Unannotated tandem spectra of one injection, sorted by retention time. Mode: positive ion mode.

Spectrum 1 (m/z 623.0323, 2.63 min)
331.9535 ... 223
393.9709 ... 454
413.9763 ... 216
415.9718 ... 183
455.9871 ... 248
475.9936 ... 357
477.9892 ... 403
540.0067 ... 751
558.0146 ... 290
623.0302 ... 999

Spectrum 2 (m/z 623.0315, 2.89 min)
289.9441 ... 172
331.9544 ... 237
393.9709 ... 312
413.9763 ... 227
455.9871 ... 215
475.9955 ... 278
477.9904 ... 422
540.0070 ... 712
558.0179 ... 257
623.0310 ... 999

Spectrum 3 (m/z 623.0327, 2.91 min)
331.9536 ... 299
393.9693 ... 428
413.9773 ... 309
415.9715 ... 263
455.9875 ... 331
475.9935 ... 314
477.9894 ... 496
540.0057 ... 870
558.0177 ... 321
623.0314 ... 999

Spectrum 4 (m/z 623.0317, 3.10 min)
351.9613 ... 207
393.9704 ... 381
413.9781 ... 271
415.9727 ... 236
455.9873 ... 306
475.9969 ... 250
477.9901 ... 409
540.0082 ... 816
558.0169 ... 290
623.0320 ... 999

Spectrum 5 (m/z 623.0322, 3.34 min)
331.9537 ... 265
393.9706 ... 474
413.9789 ... 252
415.9716 ... 273
455.9882 ... 268
475.9923 ... 301
477.9891 ... 463
540.0054 ... 819
558.0174 ... 339
623.0305 ... 999

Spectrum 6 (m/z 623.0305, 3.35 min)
331.9542 ... 412
393.9712 ... 545
413.9770 ... 352
415.9742 ... 263
455.9874 ... 331
475.9962 ... 365
477.9894 ... 503
540.0067 ... 935
558.0159 ... 302
623.0317 ... 999

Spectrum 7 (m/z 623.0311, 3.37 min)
331.9549 ... 245
393.9716 ... 392
413.9767 ... 231
415.9727 ... 232
455.9878 ... 268
475.9927 ... 311
477.9903 ... 449
540.0070 ... 716
558.0159 ... 339
623.0300 ... 999

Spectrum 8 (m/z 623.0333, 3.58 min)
331.9539 ... 255
393.9706 ... 389
413.9766 ... 280
415.9721 ... 226
455.9874 ... 314
475.9939 ... 243
477.9891 ... 442
540.0065 ... 775
558.0184 ... 310
623.0306 ... 999

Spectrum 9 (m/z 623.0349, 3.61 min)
331.9524 ... 263
351.9604 ... 203
393.9705 ... 325
413.9777 ... 210
455.9860 ... 213
475.9933 ... 317
477.9901 ... 378
540.0059 ... 684
558.0166 ... 227
623.0309 ... 999

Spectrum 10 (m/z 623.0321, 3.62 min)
331.9549 ... 262
351.9602 ... 205
393.9701 ... 390
413.9779 ... 309
455.9864 ... 292
475.9956 ... 322
477.9890 ... 465
540.0078 ... 753
558.0181 ... 223
623.0308 ... 999

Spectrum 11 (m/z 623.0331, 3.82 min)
331.9541 ... 184
393.9717 ... 371
413.9774 ... 235
415.9732 ... 223
455.9881 ... 283
475.9938 ... 256
477.9896 ... 373
540.0066 ... 723
558.0182 ... 284
623.0314 ... 999

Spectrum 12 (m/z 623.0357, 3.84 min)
331.9553 ... 209
393.9693 ... 337
413.9768 ... 272
415.9737 ... 169
455.9867 ... 225
475.9936 ... 342
477.9883 ... 417
540.0066 ... 796
558.0168 ... 224
623.0314 ... 999

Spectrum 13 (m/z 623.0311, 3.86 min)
331.9553 ... 292
393.9700 ... 443
413.9766 ... 280
415.9727 ... 237
455.9856 ... 287
475.9946 ... 241
477.9897 ... 409
540.0049 ... 865
558.0165 ... 324
623.0302 ... 999

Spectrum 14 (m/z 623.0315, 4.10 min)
331.9542 ... 242
393.9715 ... 399
413.9763 ... 239
415.9718 ... 245
455.9872 ... 292
475.9947 ... 276
477.9893 ... 401
540.0071 ... 795
558.0170 ... 259
623.0308 ... 999

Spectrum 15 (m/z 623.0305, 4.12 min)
289.9438 ... 215
331.9555 ... 298
393.9714 ... 359
413.9769 ... 342
455.9859 ... 265
475.9940 ... 320
477.9911 ... 423
540.0070 ... 862
558.0162 ... 273
623.0311 ... 999

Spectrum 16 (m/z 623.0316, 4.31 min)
331.9539 ... 206
393.9722 ... 300
413.9762 ... 221
415.9733 ... 201
455.9876 ... 232
475.9944 ... 282
477.9904 ... 349
540.0063 ... 654
558.0179 ... 263
623.0321 ... 999

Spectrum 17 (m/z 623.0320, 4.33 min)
331.9547 ... 221
393.9694 ... 338
413.9773 ... 268
415.9713 ... 236
455.9865 ... 301
475.9942 ... 314
477.9899 ... 405
540.0058 ... 779
558.0174 ... 288
623.0311 ... 999

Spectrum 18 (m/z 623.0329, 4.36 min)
331.9529 ... 333
351.9608 ... 235
393.9718 ... 379
413.9787 ... 221
455.9877 ... 284
475.9932 ... 357
477.9903 ... 482
540.0084 ... 804
558.0168 ... 251
623.0314 ... 999

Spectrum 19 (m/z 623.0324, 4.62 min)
331.9535 ... 157
393.9697 ... 367
413.9765 ... 202
415.9730 ... 216
455.9889 ... 234
475.9952 ... 217
477.9895 ... 404
540.0076 ... 641
558.0170 ... 256
623.0320 ... 999

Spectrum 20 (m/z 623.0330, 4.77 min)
331.9528 ... 270
351.9601 ... 183
393.9702 ... 328
413.9775 ... 219
455.9890 ... 245
475.9930 ... 274
477.9895 ... 402
540.0066 ... 722
558.0173 ... 237
623.0315 ... 999

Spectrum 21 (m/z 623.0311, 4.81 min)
289.9430 ... 200
331.9545 ... 263
393.9704 ... 387
413.9775 ... 172
455.9868 ... 230
475.9944 ... 300
477.9898 ... 400
540.0071 ... 700
558.0179 ... 283
623.0317 ... 999

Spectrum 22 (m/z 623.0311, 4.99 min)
331.9545 ... 296
351.9600 ... 196
393.9702 ... 404
413.9785 ... 222
455.9870 ... 220
475.9936 ... 315
477.9898 ... 415
540.0060 ... 774
558.0149 ... 256
623.0328 ... 999

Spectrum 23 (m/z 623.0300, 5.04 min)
331.9537 ... 198
393.9710 ... 442
413.9749 ... 227
415.9738 ... 196
455.9890 ... 268
475.9930 ... 232
477.9905 ... 303
540.0061 ... 728
558.0193 ... 271
623.0316 ... 999

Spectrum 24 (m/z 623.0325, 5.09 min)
290.9266 ... 203
331.9526 ... 253
393.9715 ... 371
413.9775 ... 238
455.9873 ... 258
475.9937 ... 378
477.9899 ... 353
540.0067 ... 756
558.0178 ... 293
623.0322 ... 999

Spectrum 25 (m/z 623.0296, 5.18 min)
331.9533 ... 261
393.9721 ... 492
413.9738 ... 211
415.9724 ... 204
455.9876 ... 331
475.9953 ... 324
477.9893 ... 438
540.0049 ... 679
558.0147 ... 211
623.0317 ... 999

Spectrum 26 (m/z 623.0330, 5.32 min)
331.9543 ... 197
393.9703 ... 340
413.9782 ... 252
415.9719 ... 194
455.9868 ... 232
475.9932 ... 293
477.9892 ... 397
540.0049 ... 709
558.0179 ... 276
623.0309 ... 999

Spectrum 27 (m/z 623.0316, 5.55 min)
331.9539 ... 243
393.9709 ... 370
413.9763 ... 187
415.9725 ... 203
455.9875 ... 270
475.9942 ... 247
477.9915 ... 423
540.0057 ... 651
558.0172 ... 266
623.0316 ... 999

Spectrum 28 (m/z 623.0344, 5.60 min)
331.9539 ... 241
393.9709 ... 354
413.9771 ... 246
415.9739 ... 169
455.9863 ... 239
475.9956 ... 272
477.9898 ... 416
540.0057 ... 694
558.0164 ... 210
623.0304 ... 999

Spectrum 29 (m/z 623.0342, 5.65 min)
331.9543 ... 285
393.9723 ... 357
413.9786 ... 232
415.9748 ... 198
455.9892 ... 362
475.9953 ... 271
477.9889 ... 417
540.0066 ... 767
558.0158 ... 307
623.0314 ... 999

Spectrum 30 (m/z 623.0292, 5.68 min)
289.9425 ... 207
393.9706 ... 472
413.9767 ... 257
415.9709 ... 235
455.9868 ... 268
475.9933 ... 334
477.9886 ... 427
540.0063 ... 821
558.0143 ... 255
623.0316 ... 999

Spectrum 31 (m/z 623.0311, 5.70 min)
331.9540 ... 266
393.9725 ... 343
413.9741 ... 199
415.9721 ... 235
455.9867 ... 249
475.9935 ... 232
477.9895 ... 359
540.0058 ... 672
558.0167 ... 248
623.0296 ... 999

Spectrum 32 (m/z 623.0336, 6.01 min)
331.9551 ... 278
393.9706 ... 449
413.9756 ... 211
415.9741 ... 252
455.9863 ... 291
475.9937 ... 343
477.9890 ... 417
540.0060 ... 773
558.0156 ... 325
623.0300 ... 999

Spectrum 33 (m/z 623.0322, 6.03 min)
331.9548 ... 268
351.9612 ... 196
393.9721 ... 389
413.9767 ... 249
455.9878 ... 253
475.9940 ... 264
477.9880 ... 376
540.0057 ... 620
558.0177 ... 295
623.0310 ... 999

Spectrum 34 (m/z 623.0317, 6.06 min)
331.9539 ... 155
393.9713 ... 391
413.9781 ... 221
415.9713 ... 208
455.9877 ... 215
475.9919 ... 252
477.9903 ... 339
540.0056 ... 646
558.0161 ... 255
623.0298 ... 999

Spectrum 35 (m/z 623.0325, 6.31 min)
331.9544 ... 304
393.9724 ... 349
413.9747 ... 186
415.9749 ... 239
455.9871 ... 233
475.9944 ... 226
477.9889 ... 303
540.0068 ... 714
558.0172 ... 234
623.0312 ... 999

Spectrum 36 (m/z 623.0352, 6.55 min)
331.9541 ... 391
393.9696 ... 467
413.9784 ... 359
415.9733 ... 265
455.9892 ... 401
475.9933 ... 296
477.9899 ... 655
540.0052 ... 871
558.0154 ... 297
623.0305 ... 999

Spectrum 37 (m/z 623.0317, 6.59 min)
331.9522 ... 227
393.9704 ... 355
413.9776 ... 294
415.9736 ... 255
455.9863 ... 293
475.9955 ... 323
477.9891 ... 384
540.0068 ... 779
558.0178 ... 290
623.0306 ... 999

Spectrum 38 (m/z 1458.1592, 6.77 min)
136.0742 ... 45
249.1224 ... 54
1451.8157 ... 86
1452.1571 ... 91
1452.4954 ... 86
1452.8212 ... 62
1458.1559 ... 999

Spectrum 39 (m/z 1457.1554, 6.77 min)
136.0752 ... 137
1457.1506 ... 999

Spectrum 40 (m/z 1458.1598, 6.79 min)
249.1221 ... 34
1451.4878 ... 67
1451.8198 ... 89
1452.1566 ... 95
1452.4843 ... 61
1452.8168 ... 73
1458.1598 ... 999

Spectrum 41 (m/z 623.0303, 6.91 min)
289.9427 ... 182
331.9551 ... 214
393.9720 ... 487
413.9763 ... 231
455.9869 ... 286
475.9948 ... 290
477.9905 ... 427
540.0072 ... 615
558.0163 ... 274
623.0312 ... 999

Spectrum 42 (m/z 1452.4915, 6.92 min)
136.0753 ... 40
1446.1549 ... 66
1446.8209 ... 105
1447.1588 ... 83
1452.4941 ... 999

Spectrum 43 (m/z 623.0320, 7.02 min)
289.9445 ... 195
331.9551 ... 260
393.9706 ... 391
413.9765 ... 273
455.9882 ... 273
475.9933 ... 248
477.9908 ... 451
540.0076 ... 852
558.0178 ... 173
623.0295 ... 999

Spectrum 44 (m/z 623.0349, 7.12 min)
331.9541 ... 220
393.9706 ... 332
413.9773 ... 278
415.9710 ... 209
455.9880 ... 284
475.9944 ... 292
477.9884 ... 309
540.0065 ... 629
558.0177 ... 224
623.0292 ... 999

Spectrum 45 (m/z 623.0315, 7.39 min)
331.9546 ... 259
393.9713 ... 370
413.9763 ... 278
415.9701 ... 229
455.9895 ... 252
475.9934 ... 300
477.9893 ... 457
540.0057 ... 693
558.0186 ... 263
623.0316 ... 999

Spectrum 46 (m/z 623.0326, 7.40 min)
331.9522 ... 209
393.9704 ... 420
413.9767 ... 204
415.9756 ... 272
455.9864 ... 248
475.9927 ... 357
477.9901 ... 378
540.0061 ... 742
558.0182 ... 292
623.0319 ... 999

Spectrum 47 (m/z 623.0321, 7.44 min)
331.9525 ... 287
393.9714 ... 303
413.9786 ... 188
415.9704 ... 178
455.9854 ... 257
475.9946 ... 224
477.9890 ... 435
540.0040 ... 698
558.0146 ... 221
623.0308 ... 999

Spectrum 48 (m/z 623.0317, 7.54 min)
331.9536 ... 343
351.9622 ... 216
393.9706 ... 344
413.9755 ... 299
415.9724 ... 217
455.9864 ... 243
477.9879 ... 409
540.0078 ... 693
558.0156 ... 279
623.0305 ... 999

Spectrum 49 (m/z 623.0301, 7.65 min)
289.9433 ... 216
331.9539 ... 270
393.9699 ... 387
413.9755 ... 298
455.9865 ... 307
475.9919 ... 267
477.9897 ... 404
540.0061 ... 857
558.0159 ... 293
623.0301 ... 999

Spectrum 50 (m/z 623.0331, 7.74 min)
289.9434 ... 181
331.9518 ... 246
393.9706 ... 351
413.9765 ... 272
455.9881 ... 257
475.9928 ... 325
477.9873 ... 359
540.0046 ... 820
558.0175 ... 228
623.0300 ... 999

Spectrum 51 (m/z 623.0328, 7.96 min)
331.9540 ... 237
393.9719 ... 340
413.9774 ... 216
415.9715 ... 192
455.9901 ... 222
475.9945 ... 184
477.9894 ... 296
540.0054 ... 615
558.0167 ... 234
623.0287 ... 999

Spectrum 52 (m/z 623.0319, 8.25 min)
331.9552 ... 251
351.9612 ... 215
393.9698 ... 341
413.9781 ... 230
455.9881 ... 266
475.9925 ... 269
477.9906 ... 449
540.0061 ... 683
558.0197 ... 218
623.0300 ... 999

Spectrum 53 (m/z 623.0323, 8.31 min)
331.9557 ... 266
393.9712 ... 332
413.9785 ... 256
415.9725 ... 173
455.9866 ... 312
475.9939 ... 333
477.9891 ... 336
540.0059 ... 732
558.0171 ... 338
623.0298 ... 999

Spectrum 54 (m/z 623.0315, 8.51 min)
289.9443 ... 179
331.9553 ... 262
393.9718 ... 374
413.9767 ... 190
455.9883 ... 271
475.9928 ... 238
477.9914 ... 373
540.0063 ... 688
558.0161 ... 244
623.0305 ... 999

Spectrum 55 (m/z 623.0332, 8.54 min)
331.9542 ... 295
393.9720 ... 418
413.9778 ... 226
415.9743 ... 218
455.9891 ... 295
475.9962 ... 289
477.9901 ... 352
540.0073 ... 822
558.0155 ... 297
623.0316 ... 999

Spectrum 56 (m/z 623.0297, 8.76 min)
331.9537 ... 292
393.9708 ... 472
413.9786 ... 271
415.9706 ... 250
455.9875 ... 310
475.9910 ... 265
477.9874 ... 534
540.0062 ... 792
558.0175 ... 382
623.0288 ... 999

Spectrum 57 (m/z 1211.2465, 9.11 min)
249.1228 ... 48
277.1189 ... 135
282.1816 ... 60
380.1822 ... 52
390.2037 ... 61
474.1867 ... 293
475.1883 ... 85
493.2645 ... 44
1211.2451 ... 999

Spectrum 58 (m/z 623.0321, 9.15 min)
331.9528 ... 189
351.9594 ... 141
393.9705 ... 347
413.9755 ... 240
455.9884 ... 212
475.9957 ... 278
477.9895 ... 332
540.0043 ... 688
558.0150 ... 281
623.0306 ... 999

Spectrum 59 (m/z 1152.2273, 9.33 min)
277.1186 ... 280
380.1819 ... 233
474.1874 ... 458
475.1903 ... 130
1144.5630 ... 127
1144.8984 ... 185
1145.2349 ... 182
1145.5677 ... 115
1149.8926 ... 94
1152.2246 ... 999

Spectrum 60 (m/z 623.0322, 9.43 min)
331.9557 ... 294
351.9601 ... 179
393.9716 ... 378
413.9758 ... 260
455.9876 ... 304
475.9935 ... 301
477.9900 ... 428
540.0054 ... 712
558.0176 ... 198
623.0302 ... 999

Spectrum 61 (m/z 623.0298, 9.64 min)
289.9439 ... 196
331.9551 ... 246
393.9706 ... 412
415.9733 ... 263
455.9904 ... 212
475.9941 ... 332
477.9890 ... 506
540.0070 ... 792
558.0182 ... 249
623.0334 ... 999

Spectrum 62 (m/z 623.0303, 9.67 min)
331.9548 ... 269
393.9708 ... 371
413.9777 ... 242
415.9713 ... 187
455.9873 ... 276
475.9955 ... 305
477.9881 ... 421
540.0060 ... 813
558.0162 ... 260
623.0307 ... 999

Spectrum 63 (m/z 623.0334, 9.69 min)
331.9537 ... 322
393.9716 ... 472
413.9784 ... 233
415.9717 ... 240
455.9882 ... 247
475.9926 ... 353
477.9886 ... 376
540.0058 ... 801
558.0163 ... 332
623.0322 ... 999

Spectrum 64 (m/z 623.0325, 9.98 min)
331.9533 ... 208
393.9690 ... 367
413.9754 ... 214
415.9724 ... 210
455.9887 ... 295
475.9933 ... 309
477.9893 ... 338
540.0055 ... 770
558.0178 ... 209
623.0297 ... 999

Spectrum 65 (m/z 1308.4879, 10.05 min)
199.1793 ... 47
227.1751 ... 54
1195.4064 ... 46
1308.4850 ... 999

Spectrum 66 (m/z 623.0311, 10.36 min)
331.9535 ... 197
393.9712 ... 432
413.9765 ... 230
415.9723 ... 204
455.9910 ... 313
475.9931 ... 280
477.9904 ... 419
540.0046 ... 726
558.0170 ... 278
623.0298 ... 999

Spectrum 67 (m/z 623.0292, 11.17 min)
331.9531 ... 274
351.9583 ... 185
393.9717 ... 548
415.9708 ... 216
455.9867 ... 292
475.9929 ... 322
477.9898 ... 485
540.0072 ... 831
558.0142 ... 294
623.0303 ... 999

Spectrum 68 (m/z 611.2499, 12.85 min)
479.2087 ... 86
539.2612 ... 74
552.2385 ... 203
553.2410 ... 63
565.2460 ... 55
611.2495 ... 999

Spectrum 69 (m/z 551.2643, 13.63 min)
367.3178 ... 58
521.2548 ... 164
523.2683 ... 47
551.2635 ... 999

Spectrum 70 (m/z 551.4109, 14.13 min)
144.1020 ... 58
184.0735 ... 106
236.1493 ... 999
237.1541 ... 147
551.4120 ... 205

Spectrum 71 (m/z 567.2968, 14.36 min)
421.2402 ... 111
479.2440 ... 61
480.2475 ... 27
494.2693 ... 84
567.2958 ... 999

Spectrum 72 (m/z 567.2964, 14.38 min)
407.2232 ... 23
421.2402 ... 117
422.2443 ... 38
479.2458 ... 67
480.2481 ... 22
494.2696 ... 93
495.2727 ... 26
567.2959 ... 999

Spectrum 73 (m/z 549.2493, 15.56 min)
104.1075 ... 68
184.0729 ... 143
421.2393 ... 80
433.2020 ... 54
461.1976 ... 42
493.2584 ... 80
521.2532 ... 260
522.2548 ... 66
549.2468 ... 999

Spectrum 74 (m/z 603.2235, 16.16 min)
484.1906 ... 61
497.1970 ... 41
498.2053 ... 380
499.2113 ... 344
500.2171 ... 154
501.2267 ... 42
527.2087 ... 245
528.2118 ... 77
529.1868 ... 48
603.2224 ... 999

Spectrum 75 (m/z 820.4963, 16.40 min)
104.1071 ... 131
137.0600 ... 203
184.0739 ... 999
231.1757 ... 99
249.1854 ... 145
277.1805 ... 663
278.1852 ... 125
802.4831 ... 118
818.5440 ... 136
820.4977 ... 298

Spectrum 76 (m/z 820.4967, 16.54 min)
137.0597 ... 306
184.0735 ... 478
231.1746 ... 130
249.1850 ... 221
277.1799 ... 999
278.1837 ... 186
341.3047 ... 125
617.4770 ... 129
802.4841 ... 162
820.4951 ... 478

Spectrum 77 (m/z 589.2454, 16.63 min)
471.2180 ... 28
485.2335 ... 98
486.2370 ... 29
529.2228 ... 134
530.2296 ... 100
533.2572 ... 32
589.2429 ... 999

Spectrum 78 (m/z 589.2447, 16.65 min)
472.2217 ... 27
485.2334 ... 101
486.2390 ... 34
529.2239 ... 132
530.2287 ... 100
531.2378 ... 23
533.2546 ... 23
589.2429 ... 999

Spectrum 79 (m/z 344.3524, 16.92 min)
74.0600 ... 288
344.3521 ... 999

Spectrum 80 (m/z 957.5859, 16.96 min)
533.2546 ... 999
534.2582 ... 348
535.2694 ... 506
536.2736 ... 82
954.5250 ... 43

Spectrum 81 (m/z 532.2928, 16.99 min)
435.2537 ... 44
447.2175 ... 47
500.2206 ... 45
505.2595 ... 83
507.2757 ... 131
515.2440 ... 999
516.2474 ... 332

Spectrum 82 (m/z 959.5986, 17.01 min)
533.2531 ... 489
534.2565 ... 171
535.2687 ... 999
536.2720 ... 357
537.2755 ... 52

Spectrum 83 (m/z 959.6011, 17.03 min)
533.2554 ... 428
534.2588 ... 154
535.2708 ... 999
536.2746 ... 355
537.2773 ... 50

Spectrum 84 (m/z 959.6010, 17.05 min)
533.2554 ... 437
534.2585 ... 148
535.2708 ... 999
536.2745 ... 355
537.2769 ... 50

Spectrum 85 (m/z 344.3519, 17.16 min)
74.0598 ... 232
344.3521 ... 999

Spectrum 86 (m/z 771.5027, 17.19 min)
119.0857 ... 45
161.1324 ... 72
184.0732 ... 999
185.0769 ... 58
241.1948 ... 53
259.2055 ... 48
333.2414 ... 188
344.3515 ... 50
609.4485 ... 53
768.5844 ... 53

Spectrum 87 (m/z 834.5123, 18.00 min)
137.0598 ... 169
184.0733 ... 999
249.1857 ... 167
277.1798 ... 874
278.1835 ... 128
617.4768 ... 103
649.5031 ... 97
802.4874 ... 99
832.5849 ... 97
834.5120 ... 397

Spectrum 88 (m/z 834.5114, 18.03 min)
137.0598 ... 215
184.0735 ... 860
231.1747 ... 111
249.1849 ... 204
277.1799 ... 999
278.1841 ... 165
617.4753 ... 114
649.5021 ... 123
802.4846 ... 112
834.5099 ... 457

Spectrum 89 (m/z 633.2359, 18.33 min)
531.2029 ... 329
532.2058 ... 125
573.2153 ... 44
633.2332 ... 999

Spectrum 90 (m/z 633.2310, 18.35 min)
184.0750 ... 35
531.2035 ... 362
532.2065 ... 93
573.2145 ... 46
633.2329 ... 999

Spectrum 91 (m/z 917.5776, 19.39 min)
184.0734 ... 148
552.2708 ... 90
565.2451 ... 108
579.2592 ... 206
580.2639 ... 111
607.2532 ... 107
639.2794 ... 191
640.2838 ... 63
885.5493 ... 70
917.5753 ... 999

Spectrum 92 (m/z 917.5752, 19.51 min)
184.0736 ... 110
503.2431 ... 74
552.2732 ... 94
565.2463 ... 107
579.2609 ... 210
580.2637 ... 90
607.2534 ... 111
639.2814 ... 195
885.5521 ... 71
917.5758 ... 999

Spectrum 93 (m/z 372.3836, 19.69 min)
74.0601 ... 217
372.3841 ... 999

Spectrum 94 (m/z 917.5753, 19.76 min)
184.0744 ... 71
552.2734 ... 91
565.2459 ... 98
579.2618 ... 215
580.2656 ... 117
607.2570 ... 122
639.2823 ... 206
640.2863 ... 83
885.5544 ... 69
917.5780 ... 999

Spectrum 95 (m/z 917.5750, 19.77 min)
184.0743 ... 70
503.2467 ... 69
552.2745 ... 88
565.2454 ... 92
579.2605 ... 213
580.2657 ... 116
607.2546 ... 136
639.2820 ... 175
640.2856 ... 72
917.5762 ... 999

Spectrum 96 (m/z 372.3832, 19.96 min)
74.0601 ... 251
372.3841 ... 999

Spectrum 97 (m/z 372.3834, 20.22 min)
74.0599 ... 205
372.3840 ... 999

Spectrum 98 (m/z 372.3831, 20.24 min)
74.0598 ... 229
372.3835 ... 999

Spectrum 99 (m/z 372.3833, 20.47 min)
74.0599 ... 198
372.3841 ... 999

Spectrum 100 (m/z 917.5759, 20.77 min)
551.2662 ... 75
552.2722 ... 124
565.2462 ... 91
579.2612 ... 188
580.2654 ... 109
607.2568 ... 125
639.2814 ... 175
640.2825 ... 64
885.5511 ... 69
917.5764 ... 999

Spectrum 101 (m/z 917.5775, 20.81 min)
551.2641 ... 81
552.2736 ... 118
565.2460 ... 92
579.2619 ... 193
580.2686 ... 94
607.2551 ... 130
639.2817 ... 160
640.2879 ... 62
885.5519 ... 72
917.5767 ... 999

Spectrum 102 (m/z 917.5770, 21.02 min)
551.2666 ... 116
552.2736 ... 149
565.2436 ... 88
579.2601 ... 173
580.2674 ... 85
607.2562 ... 111
639.2811 ... 145
640.2869 ... 53
885.5535 ... 60
917.5776 ... 999

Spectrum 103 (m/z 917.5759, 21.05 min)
551.2674 ... 126
552.2717 ... 127
565.2476 ... 77
579.2607 ... 177
580.2656 ... 98
607.2551 ... 116
639.2821 ... 145
640.2829 ... 59
885.5532 ... 79
917.5782 ... 999

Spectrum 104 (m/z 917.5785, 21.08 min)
551.2670 ... 117
552.2724 ... 146
565.2462 ... 87
579.2622 ... 162
580.2678 ... 78
607.2537 ... 110
639.2820 ... 175
640.2837 ... 67
885.5485 ... 75
917.5781 ... 999

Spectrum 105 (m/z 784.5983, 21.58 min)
184.0736 ... 999
185.0772 ... 46
236.1495 ... 58
522.3788 ... 46
782.5672 ... 84
784.6013 ... 281

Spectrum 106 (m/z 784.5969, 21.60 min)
184.0736 ... 999
185.0775 ... 64
236.1492 ... 61
498.3802 ... 41
522.3796 ... 40
782.5701 ... 77
784.6031 ... 283

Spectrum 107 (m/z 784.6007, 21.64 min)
184.0735 ... 999
185.0773 ... 53
236.1493 ... 63
498.3794 ... 41
782.5670 ... 61
784.6001 ... 261

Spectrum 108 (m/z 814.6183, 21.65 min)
86.0966 ... 50
104.1081 ... 37
146.9816 ... 58
184.0734 ... 272
276.2675 ... 88
814.6171 ... 999

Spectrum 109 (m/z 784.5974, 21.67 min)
184.0735 ... 999
185.0766 ... 60
236.1499 ... 63
522.3795 ... 40
782.5703 ... 56
784.6021 ... 282

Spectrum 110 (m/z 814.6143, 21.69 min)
104.1077 ... 38
146.9817 ... 49
184.0740 ... 262
276.2686 ... 66
814.6176 ... 999

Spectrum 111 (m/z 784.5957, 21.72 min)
86.0962 ... 42
184.0734 ... 999
185.0774 ... 60
236.1492 ... 80
782.5683 ... 58
784.6022 ... 253

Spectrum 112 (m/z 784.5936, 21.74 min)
184.0733 ... 999
185.0771 ... 47
236.1496 ... 60
782.5685 ... 66
784.6012 ... 284

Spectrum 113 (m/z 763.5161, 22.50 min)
86.0964 ... 50
101.0710 ... 829
184.0735 ... 999
760.6062 ... 57
761.6106 ... 53

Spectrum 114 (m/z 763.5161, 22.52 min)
101.0710 ... 999
184.0734 ... 750

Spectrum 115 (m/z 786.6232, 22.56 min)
86.0971 ... 41
124.0872 ... 309
184.0736 ... 999
185.0769 ... 73
236.1502 ... 109
498.3808 ... 92
524.3961 ... 45
784.5827 ... 168
786.6218 ... 335

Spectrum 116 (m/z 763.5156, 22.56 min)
101.0710 ... 999
184.0734 ... 552

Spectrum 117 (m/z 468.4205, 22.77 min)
81.0704 ... 106
83.0857 ... 169
95.0853 ... 45
97.1012 ... 154
468.4190 ... 999

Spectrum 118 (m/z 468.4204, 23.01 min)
81.0701 ... 40
83.0853 ... 80
95.0854 ... 28
97.1012 ... 119
468.4192 ... 999

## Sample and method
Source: Orbicella faveolata
Instrument: impact II
Preparation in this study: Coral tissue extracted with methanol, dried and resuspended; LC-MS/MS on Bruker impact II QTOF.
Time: Winter
Setting: ECA
Health: healthy (SCTLD absent)
Material: coral tissue extract
Treatment: amoxicillin and epoxy
Dataset: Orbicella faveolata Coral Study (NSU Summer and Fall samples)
